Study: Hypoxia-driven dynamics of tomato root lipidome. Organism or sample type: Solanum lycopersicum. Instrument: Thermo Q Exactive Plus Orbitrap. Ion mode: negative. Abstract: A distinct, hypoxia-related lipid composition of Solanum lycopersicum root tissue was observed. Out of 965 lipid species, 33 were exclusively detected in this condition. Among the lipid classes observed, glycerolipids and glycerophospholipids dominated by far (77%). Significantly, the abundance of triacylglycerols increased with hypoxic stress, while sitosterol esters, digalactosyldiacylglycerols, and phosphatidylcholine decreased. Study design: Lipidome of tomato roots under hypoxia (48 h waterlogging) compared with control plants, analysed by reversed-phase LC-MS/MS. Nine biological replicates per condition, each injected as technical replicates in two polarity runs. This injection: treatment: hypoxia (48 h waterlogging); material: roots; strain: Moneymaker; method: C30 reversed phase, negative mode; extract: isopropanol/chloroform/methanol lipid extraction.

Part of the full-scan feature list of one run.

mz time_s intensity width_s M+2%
115.940 2307 6.0e4 21 -
100.925 2309 4.8e5 8 -
101.932 2309 4.6e5 28 -
312.836 2309 4.0e5 8 -
131.914 2309 3.9e5 44 -
228.905 2309 3.1e5 12 -
130.928 2309 3.0e5 24 -
280.898 2309 1.7e5 6 -
161.917 2309 1.6e5 14 -
134.921 2309 1.5e5 10 -
101.923 2309 1.5e5 26 -
328.831 2309 1.3e5 6 -
115.880 2309 9.7e4 11 -
115.915 2309 9.6e4 12 -
326.888 2309 9.6e4 6 -
328.810 2309 8.5e4 8 -
150.888 2309 7.0e4 17 -
159.982 2309 6.2e4 11 -
224.880 2310 4.5e5 19 -
218.877 2310 4.2e5 21 -
190.888 2310 3.1e5 20 -
160.973 2310 2.0e5 18 -
188.887 2310 1.7e5 20 -
192.890 2310 1.3e5 19 -
189.888 2310 1.3e5 13 -
186.887 2310 1.1e5 23 -
144.916 2310 1.0e5 13 -
275.896 2310 9.8e4 11 -
144.866 2310 8.9e4 8 -
128.927 2310 8.0e4 46 -
336.856 2312 4.6e5 9 38
117.918 2312 4.3e5 11 -
334.855 2312 3.3e5 10 -
333.856 2312 3.1e5 9 -
330.857 2312 2.5e5 9 61
335.856 2312 1.9e5 11 -
184.889 2312 1.8e5 21 -
242.906 2312 1.8e5 11 -
187.888 2312 1.6e5 23 -
102.931 2312 1.2e5 26 -
351.907 2312 1.1e5 12 -
115.915 2312 1.1e5 15 -
116.887 2312 7.9e4 9 -
116.931 2312 6.8e4 19 -
260.844 2312 6.2e4 14 -
246.824 2312 6.1e4 10 -
201.858 2313 2.8e5 20 -
335.912 2313 2.5e5 44 -
147.920 2313 1.8e5 12 -
256.906 2315 2.9e5 18 -
158.923 2315 5.5e4 17 -
117.918 2316 4.4e5 34 -
417.876 2316 2.6e5 17 11
216.853 2316 1.7e5 37 -
260.899 2316 1.6e5 17 -
134.921 2316 1.6e5 11 -
198.864 2316 1.3e5 18 -
228.853 2316 1.2e5 20 -
116.968 2316 7.6e4 31 -
202.857 2316 6.3e4 21 -
115.879 2318 1.0e5 26 -
116.886 2318 6.9e4 11 -
193.931 2318 6.7e4 4 -
100.924 2319 4.0e5 4 -
147.920 2319 2.1e5 95 -
115.915 2319 1.0e5 12 -
148.938 2319 9.2e4 34 -
197.856 2319 7.5e4 19 -
118.923 2320 4.7e5 23 -
117.924 2320 1.2e5 72 -
118.931 2320 8.0e4 18 -
146.938 2320 5.6e4 23 -
158.977 2321 1.9e5 7 -
100.924 2323 3.2e5 3 -
193.931 2323 8.2e4 32 -
160.978 2324 6.0e4 8 -
130.928 2331 2.2e5 12 -
158.977 2331 1.6e5 10 -
144.917 2331 9.9e4 23 -
115.915 2331 9.3e4 18 -
115.960 2331 1.1e5 37 -
118.923 2334 3.8e5 9 -
115.916 2335 8.3e4 15 -
115.879 2340 8.6e4 19 -
144.866 2340 7.7e4 23 -
144.917 2341 9.0e4 19 -
115.915 2341 8.5e4 8 -
115.961 2341 7.1e4 4 -
144.980 2341 6.4e4 4 -
118.923 2342 3.8e5 16 -
101.932 2342 3.2e5 8 -
115.959 2344 8.8e4 6 -
144.978 2344 7.4e4 7 -
116.924 2344 6.7e4 8 -
115.915 2346 7.9e4 9 -
148.938 2347 9.5e4 14 -
117.918 2350 3.5e5 6 -
100.925 2350 3.0e5 7 -
101.932 2350 2.9e5 3 -
130.928 2350 2.3e5 22 -
115.959 2350 8.5e4 4 -
193.931 2350 7.3e4 3 70
101.932 2352 2.4e5 2 -
134.893 2353 3.8e5 4 -
115.915 2353 8.8e4 11 -
113.023 2354 7.9e4 3 -
131.914 2355 2.6e5 6 -
100.925 2355 2.6e5 8 -
113.925 2355 4.8e5 2 -
117.918 2355 3.0e5 3 -
144.980 2356 6.1e4 5 -
144.978 2359 8.3e4 4 -
115.960 2359 8.0e4 9 -
113.023 2359 7.1e4 4 -
118.923 2360 3.4e5 15 -
115.915 2360 9.5e4 15 -
115.879 2361 8.6e4 15 -
148.938 2361 8.5e4 10 -
144.866 2361 8.3e4 15 -
117.918 2364 3.6e5 9 -
100.925 2364 2.7e5 5 -
130.928 2364 2.1e5 5 -
144.916 2364 9.0e4 32 -
116.922 2364 5.4e4 2 -
134.894 2365 3.4e5 2 -
115.879 2365 7.8e4 1 -
148.938 2366 9.0e4 2 -
144.917 2366 8.8e4 11 -
144.978 2367 7.8e4 7 -
113.023 2367 6.7e4 4 -
115.959 2367 8.3e4 6 -
115.915 2367 8.1e4 11 -
144.867 2367 5.4e4 2 -
134.893 2368 4.1e5 5 -
130.928 2368 2.0e5 3 -
100.924 2369 2.7e5 4 -
115.879 2370 7.8e4 6 -
117.918 2371 3.6e5 10 -
134.893 2371 4.1e5 5 -
118.923 2371 3.7e5 8 -
130.928 2371 2.1e5 10 -
115.915 2371 9.4e4 12 -
115.880 2371 8.1e4 3 -
115.961 2371 7.2e4 3 -
144.867 2371 7.2e4 3 -
116.924 2373 5.9e4 16 -
113.023 2374 6.1e4 2 -
144.916 2375 9.8e4 10 -
193.931 2375 7.1e4 27 -
113.023 2377 5.9e4 5 -
148.938 2377 9.1e4 4 -
115.915 2378 8.8e4 12 -
130.928 2381 2.1e5 8 -
144.917 2381 8.3e4 12 -
100.924 2381 2.9e5 6 -
101.923 2381 8.8e4 43 -
115.915 2381 8.4e4 11 -
115.879 2381 7.9e4 5 -
144.866 2381 7.0e4 5 -
118.931 2381 5.9e4 8 -
117.918 2384 3.9e5 11 -
100.925 2384 3.3e5 4 -
115.959 2384 8.8e4 16 -
113.023 2384 8.1e4 3 -
193.931 2384 7.4e4 20 -
101.932 2385 3.3e5 15 -
115.880 2385 6.8e4 4 -
144.867 2385 6.4e4 4 -
144.917 2387 9.5e4 7 -
115.915 2387 8.4e4 4 -
130.928 2389 2.1e5 2 -
144.917 2390 8.5e4 11 -
134.921 2392 1.2e5 40 -
118.931 2392 6.5e4 7 -
144.867 2393 7.3e4 3 -
134.893 2393 4.0e5 8 -
118.923 2394 4.0e5 4 -
117.918 2394 3.9e5 15 -
101.932 2394 3.4e5 7 -
115.915 2394 8.8e4 14 -
113.023 2395 7.1e4 2 -
130.928 2395 2.1e5 7 -
115.879 2396 8.0e4 8 -
118.925 2397 3.6e5 6 -
144.917 2397 8.1e4 5 -
115.960 2399 7.3e4 4 -
113.023 2400 5.8e4 4 -
148.938 2400 9.7e4 29 -
114.933 2401 2.9e5 2 -
100.925 2401 2.9e5 5 -
102.931 2401 7.2e4 15 -
130.928 2401 2.0e5 8 -
144.978 2401 7.9e4 9 -
113.023 2402 7.0e4 5 -
134.893 2403 3.8e5 3 -
117.918 2403 3.4e5 5 -
101.932 2403 3.3e5 42 -
144.916 2403 9.3e4 14 -
118.923 2405 3.8e5 10 -
100.924 2405 2.9e5 2 -
134.893 2405 3.6e5 9 -
193.931 2405 6.3e4 8 -
115.879 2406 7.9e4 10 -
114.933 2407 3.2e5 12 -
130.928 2407 1.9e5 5 -
115.915 2407 8.8e4 22 -
100.925 2408 2.5e5 4 -
144.867 2409 7.5e4 10 -
193.931 2409 7.1e4 11 -
118.931 2409 6.7e4 44 -
144.980 2409 6.4e4 3 -
117.918 2411 3.1e5 4 -
100.925 2411 2.5e5 3 -
115.878 2411 6.6e4 5 -
115.915 2413 8.2e4 11 -
118.923 2415 3.8e5 7 -
114.933 2415 3.2e5 8 -
144.917 2415 8.8e4 19 -
130.928 2415 2.0e5 8 -
128.927 2417 5.8e4 42 -
134.893 2418 3.8e5 12 -
117.918 2418 3.3e5 10 -
115.959 2418 7.2e4 2 -
144.978 2418 6.8e4 4 -
193.931 2419 6.1e4 3 -
118.923 2419 4.0e5 2 -
144.917 2419 8.7e4 18 -
115.960 2420 7.3e4 6 -
144.979 2420 7.0e4 5 -
115.960 2422 6.4e4 3 -
100.925 2423 2.9e5 6 -
130.928 2423 2.1e5 14 -
115.880 2423 8.5e4 9 -
115.915 2424 7.8e4 12 -
193.931 2424 7.2e4 12 -
144.979 2425 7.0e4 5 -
144.916 2426 9.9e4 14 -
144.866 2426 7.6e4 5 -
115.959 2428 8.0e4 18 -
144.978 2428 7.2e4 18 -
134.921 2429 1.2e5 42 -
116.924 2429 5.8e4 32 -
144.979 2430 7.3e4 2 -
113.023 2430 6.2e4 5 -
115.878 2432 7.3e4 4 -
144.865 2432 7.2e4 4 -
144.867 2434 5.7e4 3 -
115.880 2434 5.7e4 2 -
121.028 2435 8.6e4 78 -
115.915 2436 8.6e4 20 -
134.893 2436 3.8e5 6 -
130.928 2436 2.0e5 10 -
115.915 2437 8.0e4 11 -
100.925 2439 3.2e5 6 -
131.914 2439 2.8e5 74 -
134.893 2440 3.8e5 6 -
193.931 2440 6.1e4 16 -
116.924 2440 5.5e4 11 -
118.924 2440 3.3e5 5 -
115.879 2442 8.4e4 8 -
144.865 2442 7.4e4 8 -
144.916 2443 9.4e4 10 -
115.915 2443 8.2e4 10 -
134.921 2445 1.1e5 17 -
113.023 2445 6.8e4 3 -
100.925 2445 3.2e5 5 -
118.923 2447 4.3e5 8 -
100.924 2448 2.6e5 2 -
193.931 2448 6.3e4 5 -
115.960 2449 7.3e4 3 -
115.879 2450 7.6e4 7 -
144.867 2450 6.8e4 5 -
176.912 2452 6.5e4 2 -
144.917 2452 8.3e4 15 -
100.925 2453 3.2e5 5 -
115.959 2453 8.1e4 9 -
115.915 2453 7.5e4 8 -
115.878 2454 6.8e4 6 -
115.915 2456 7.9e4 8 -
100.925 2457 3.0e5 5 -
